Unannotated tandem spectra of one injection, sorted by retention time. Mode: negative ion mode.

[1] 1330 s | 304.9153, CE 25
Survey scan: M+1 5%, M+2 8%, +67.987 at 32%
strong (>30%): 174.9559
medium (5-30%): 146.9608
weak (<5%): 304.9151

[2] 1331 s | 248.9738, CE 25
strong (>30%): 248.9740 180.9113 112.9849
medium (5-30%): 198.9225
weak (<5%): 152.9175

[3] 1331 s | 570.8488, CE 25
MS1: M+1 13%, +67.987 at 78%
strong (>30%): 304.9153 434.8747 174.9560
medium (5-30%): 112.9846
weak (<5%): 366.9000 440.8370 202.9267 278.9169

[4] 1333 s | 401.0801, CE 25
strong (>30%): 331.1107 112.9849 357.0905 248.9005 313.1020 264.9397
medium (5-30%): 216.8494 333.0047 307.0239 196.8856 264.8766 148.9714 370.4161 188.0670

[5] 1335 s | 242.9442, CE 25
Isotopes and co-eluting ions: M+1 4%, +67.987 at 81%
strong (>30%): 174.9559
medium (5-30%): 146.9608

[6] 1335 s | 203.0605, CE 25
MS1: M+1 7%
strong (>30%): 161.0130
medium (5-30%): 203.0604 118.9657 156.9995
weak (<5%): 158.9975 114.9384

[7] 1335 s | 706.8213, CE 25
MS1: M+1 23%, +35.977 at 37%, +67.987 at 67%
strong (>30%): 434.8748 304.9148
medium (5-30%): 213.8409 112.9846 174.9554 440.8291 366.8966 253.2918

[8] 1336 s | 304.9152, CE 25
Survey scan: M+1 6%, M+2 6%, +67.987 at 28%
strong (>30%): 174.9559
medium (5-30%): 146.9608
weak (<5%): 304.9151

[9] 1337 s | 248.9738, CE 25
strong (>30%): 248.9739 180.9111 112.9849
medium (5-30%): 198.9226
weak (<5%): 152.9174

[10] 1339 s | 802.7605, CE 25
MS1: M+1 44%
strong (>30%): 112.9849 530.8106 174.9550 462.8239 102.9556 194.8784 436.7173 419.4658 323.2795

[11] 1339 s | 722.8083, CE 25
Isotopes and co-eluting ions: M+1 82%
strong (>30%): 304.9155 112.9850 382.8766 450.8640 434.8766 174.9561 686.5001
medium (5-30%): 468.2776 136.0174 323.6674 77.8770 303.7404

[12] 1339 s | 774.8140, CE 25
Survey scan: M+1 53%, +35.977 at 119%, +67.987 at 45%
strong (>30%): 434.8752 304.9142 112.9851
medium (5-30%): 502.8661 174.9567 217.8801 387.3919

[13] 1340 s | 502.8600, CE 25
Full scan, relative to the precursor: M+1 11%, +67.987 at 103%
strong (>30%): 304.9149 174.9560
medium (5-30%): 434.8762 213.9294 366.8974
weak (<5%): 112.9846 213.9504 301.9043

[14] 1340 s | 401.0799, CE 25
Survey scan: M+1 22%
strong (>30%): 331.1098 357.0899 112.9851 248.9015 264.9379 313.1006 264.8755 174.9552
medium (5-30%): 333.0062 180.9145 307.0229 332.8626 166.9258 240.8089 229.0991 322.7741

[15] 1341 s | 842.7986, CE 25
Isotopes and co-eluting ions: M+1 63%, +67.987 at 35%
strong (>30%): 304.9151 434.8742 112.9853 502.8632
medium (5-30%): 174.9560 421.8974

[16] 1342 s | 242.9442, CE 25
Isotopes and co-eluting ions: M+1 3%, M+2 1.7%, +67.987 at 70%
strong (>30%): 174.9559
medium (5-30%): 146.9608

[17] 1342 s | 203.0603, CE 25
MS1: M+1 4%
strong (>30%): 161.0129
medium (5-30%): 203.0603 118.9656 156.9991 158.9973
weak (<5%): 114.9384

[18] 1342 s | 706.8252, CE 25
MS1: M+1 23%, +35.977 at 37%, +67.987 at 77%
strong (>30%): 304.9148 434.8748
medium (5-30%): 112.9851 174.9565 440.8318 366.8960 301.9039 160.1513 234.7593 223.2120

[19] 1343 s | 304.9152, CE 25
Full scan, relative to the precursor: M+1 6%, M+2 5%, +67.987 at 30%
strong (>30%): 174.9559
medium (5-30%): 146.9608
weak (<5%): 304.9151

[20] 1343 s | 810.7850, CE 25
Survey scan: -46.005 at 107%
strong (>30%): 112.9849 538.8325 102.9564 456.9648 695.2324 381.0977 304.9149 121.9271

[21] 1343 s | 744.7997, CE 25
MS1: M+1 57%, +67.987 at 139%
strong (>30%): 112.9849 404.8641 174.9557 540.8397 301.9020 102.9561 472.8516 154.9306

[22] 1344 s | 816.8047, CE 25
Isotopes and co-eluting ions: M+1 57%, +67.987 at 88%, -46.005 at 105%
strong (>30%): 476.8584 408.8733 112.9847 174.9557
medium (5-30%): 278.9151 102.9563 358.0703 75.9402 136.9348

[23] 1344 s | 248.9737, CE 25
strong (>30%): 248.9740 112.9850 180.9110
medium (5-30%): 198.9225
weak (<5%): 152.9171 180.9727

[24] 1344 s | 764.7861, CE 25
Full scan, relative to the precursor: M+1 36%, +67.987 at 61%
strong (>30%): 112.9849 424.8518 102.9562 174.9568 419.7617 492.8481 462.9044 696.2156
medium (5-30%): 644.0374 251.0399 166.1469 140.0396 80.9785

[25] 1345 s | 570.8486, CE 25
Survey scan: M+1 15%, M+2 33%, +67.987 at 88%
strong (>30%): 304.9149 434.8734 174.9559
medium (5-30%): 304.9544 366.8973 112.9850
weak (<5%): 217.9585 355.2328 348.3928

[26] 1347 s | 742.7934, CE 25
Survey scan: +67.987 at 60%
strong (>30%): 538.8319 112.9850 408.8738 301.9468 278.9138 174.9571
medium (5-30%): 539.4924 646.1816 80.9076 278.8628 228.8396 275.2893

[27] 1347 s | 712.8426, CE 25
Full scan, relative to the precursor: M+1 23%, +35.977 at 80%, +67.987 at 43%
strong (>30%): 304.9155 112.9849
medium (5-30%): 174.9566 440.8314 372.9062 508.8200 214.2018 440.8946 145.0970 312.2949 441.7938 294.8894

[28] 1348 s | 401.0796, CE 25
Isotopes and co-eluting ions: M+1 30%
strong (>30%): 331.1096 357.0880 248.9019 112.9849 313.0999 174.9561
medium (5-30%): 214.9767 333.0063 264.8747 264.9383 286.9587 307.0228 196.8850 323.9544 293.0707 107.9920 175.9893

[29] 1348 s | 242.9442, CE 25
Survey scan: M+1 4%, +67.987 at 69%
strong (>30%): 174.9558
medium (5-30%): 146.9607

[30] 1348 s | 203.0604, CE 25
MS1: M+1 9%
strong (>30%): 161.0129
medium (5-30%): 203.0604 118.9656
weak (<5%): 158.9971 114.9381 156.9992

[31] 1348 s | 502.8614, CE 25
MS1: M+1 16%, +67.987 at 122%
strong (>30%): 304.9150 174.9560
medium (5-30%): 434.8727
weak (<5%): 366.9006

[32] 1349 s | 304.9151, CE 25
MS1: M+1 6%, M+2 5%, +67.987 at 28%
strong (>30%): 174.9559
medium (5-30%): 146.9608
weak (<5%): 304.9153

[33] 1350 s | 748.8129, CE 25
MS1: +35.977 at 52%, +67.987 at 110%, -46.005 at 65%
strong (>30%): 408.8754 213.8715 112.9853 476.8633 278.9145
medium (5-30%): 174.9549 559.7585 366.9065 155.9230

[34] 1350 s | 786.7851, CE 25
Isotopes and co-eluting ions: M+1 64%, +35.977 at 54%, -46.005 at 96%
strong (>30%): 112.9848 446.8498 174.9552 304.9164 297.7900 174.8249 560.4860 525.8210
medium (5-30%): 540.3093 156.1657 223.7756

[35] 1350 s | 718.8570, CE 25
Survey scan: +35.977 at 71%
strong (>30%): 446.8463 112.9851 242.9444 378.8606 304.9160 174.9563 514.8357 378.9150 530.4157 217.8993 489.4699
medium (5-30%): 217.8770 413.6578 310.9312 101.8544

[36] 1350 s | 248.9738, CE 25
strong (>30%): 248.9739 112.9849 180.9108
medium (5-30%): 198.9223
weak (<5%): 180.9716 220.9074 152.9172

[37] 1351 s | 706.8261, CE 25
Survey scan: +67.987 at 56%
strong (>30%): 304.9154 434.8731
medium (5-30%): 174.9554 112.9851 570.7896 502.8647 366.8951 215.8130 215.8326 79.1080 223.7926 148.0141 532.7799 470.7762

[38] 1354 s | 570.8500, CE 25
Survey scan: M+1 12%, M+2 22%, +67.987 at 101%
strong (>30%): 304.9151 434.8741
medium (5-30%): 174.9560 366.8979
weak (<5%): 278.9153 310.8706

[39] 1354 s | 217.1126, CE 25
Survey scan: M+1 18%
strong (>30%): 175.0652 96.9593 146.9608 170.8827
medium (5-30%): 159.8596 127.8701 217.1116 148.9485 148.9578 133.0173 87.0079
weak (<5%): 163.1090 168.2078

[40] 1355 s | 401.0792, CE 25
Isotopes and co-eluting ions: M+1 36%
strong (>30%): 331.1092 112.9849 248.9014 357.0880 264.9376 313.0999
medium (5-30%): 333.0029 264.8755 232.7703 180.9714 174.9567

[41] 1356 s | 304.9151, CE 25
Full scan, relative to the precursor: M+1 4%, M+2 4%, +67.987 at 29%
strong (>30%): 174.9559
medium (5-30%): 146.9608
weak (<5%): 304.9151

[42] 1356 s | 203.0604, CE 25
strong (>30%): 161.0129
medium (5-30%): 203.0604 118.9656
weak (<5%): 156.9991 158.9972 114.9380

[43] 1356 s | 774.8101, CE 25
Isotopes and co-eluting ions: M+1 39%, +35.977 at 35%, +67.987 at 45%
strong (>30%): 304.9156 434.8728 112.9846
medium (5-30%): 174.9560 502.8642 570.7871 719.0994 190.0170 499.5381 301.9031 102.9557 77.8779

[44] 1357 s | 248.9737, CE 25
strong (>30%): 248.9740 112.9849 180.9107
medium (5-30%): 198.9216
weak (<5%): 152.9176 180.9728

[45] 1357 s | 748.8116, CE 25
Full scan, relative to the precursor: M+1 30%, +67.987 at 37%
strong (>30%): 408.8742 476.8616
medium (5-30%): 112.9850 278.9151 172.9741 249.0228 348.0319 368.7401 597.7889 90.0209

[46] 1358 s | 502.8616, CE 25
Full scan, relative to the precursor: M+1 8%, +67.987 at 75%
strong (>30%): 304.9150 174.9560
medium (5-30%): 434.8751
weak (<5%): 366.8974 470.4480

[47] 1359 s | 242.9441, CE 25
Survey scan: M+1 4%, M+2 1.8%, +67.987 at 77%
strong (>30%): 174.9559
medium (5-30%): 146.9608

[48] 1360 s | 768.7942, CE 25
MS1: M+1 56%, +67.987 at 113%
strong (>30%): 304.9148 434.8739 112.9849 564.8321 174.9555
medium (5-30%): 215.2669 93.9210 97.0764

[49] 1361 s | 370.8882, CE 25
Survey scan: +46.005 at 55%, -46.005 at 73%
strong (>30%): 166.9243 174.9557 234.9134
medium (5-30%): 302.8452 107.8702 184.0393 136.0139

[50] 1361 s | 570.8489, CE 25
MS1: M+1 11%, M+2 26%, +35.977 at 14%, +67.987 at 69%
strong (>30%): 304.9150 434.8736 174.9558
weak (<5%): 112.9850 310.8713 278.9134

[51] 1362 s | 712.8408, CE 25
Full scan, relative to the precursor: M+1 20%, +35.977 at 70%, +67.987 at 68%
strong (>30%): 304.9149
medium (5-30%): 174.9561 372.9037 440.8300 112.9850 508.8145 440.8929 288.9352 235.8636

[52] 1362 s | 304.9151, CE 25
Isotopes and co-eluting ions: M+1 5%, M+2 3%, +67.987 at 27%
strong (>30%): 174.9559
medium (5-30%): 146.9608
weak (<5%): 304.9152

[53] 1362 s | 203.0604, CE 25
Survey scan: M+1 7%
strong (>30%): 161.0129
medium (5-30%): 203.0607 118.9655 114.9383
weak (<5%): 156.9994 158.9975

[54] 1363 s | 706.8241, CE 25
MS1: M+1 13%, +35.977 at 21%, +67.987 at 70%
strong (>30%): 304.9145 434.8742
medium (5-30%): 112.9847 174.9558 502.8676 440.8286 392.7717 81.0838 91.9186

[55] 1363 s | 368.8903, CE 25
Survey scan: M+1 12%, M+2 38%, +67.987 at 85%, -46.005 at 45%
strong (>30%): 164.9270 174.9560 232.9145
medium (5-30%): 300.8445
weak (<5%): 216.9114 300.9157 205.9981 150.0586 348.8476

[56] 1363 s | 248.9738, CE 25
strong (>30%): 248.9739 112.9849 180.9105
medium (5-30%): 198.9216

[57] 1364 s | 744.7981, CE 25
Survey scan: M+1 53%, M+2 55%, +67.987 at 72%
strong (>30%): 112.9854 301.9491 540.8443 472.8545 404.8628 174.9565 304.9167 278.9127 675.7028 551.8441

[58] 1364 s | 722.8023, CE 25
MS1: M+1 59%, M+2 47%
strong (>30%): 304.9160 174.9558 112.9848 434.8741 102.9564 382.8743 450.8630 216.9544
medium (5-30%): 419.4596 115.8692 178.9195

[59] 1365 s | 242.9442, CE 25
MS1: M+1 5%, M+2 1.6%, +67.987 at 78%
strong (>30%): 174.9559
medium (5-30%): 146.9607

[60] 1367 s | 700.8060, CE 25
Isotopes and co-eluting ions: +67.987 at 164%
strong (>30%): 304.9149 434.8732 174.9558
medium (5-30%): 112.9849 564.8342 496.3152 529.1386

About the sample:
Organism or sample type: Homo sapiens
MS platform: ABI Sciex 6600 TripleTOF
Genotype: wild type
Strain: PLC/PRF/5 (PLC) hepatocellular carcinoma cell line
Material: Cultured cells
Sample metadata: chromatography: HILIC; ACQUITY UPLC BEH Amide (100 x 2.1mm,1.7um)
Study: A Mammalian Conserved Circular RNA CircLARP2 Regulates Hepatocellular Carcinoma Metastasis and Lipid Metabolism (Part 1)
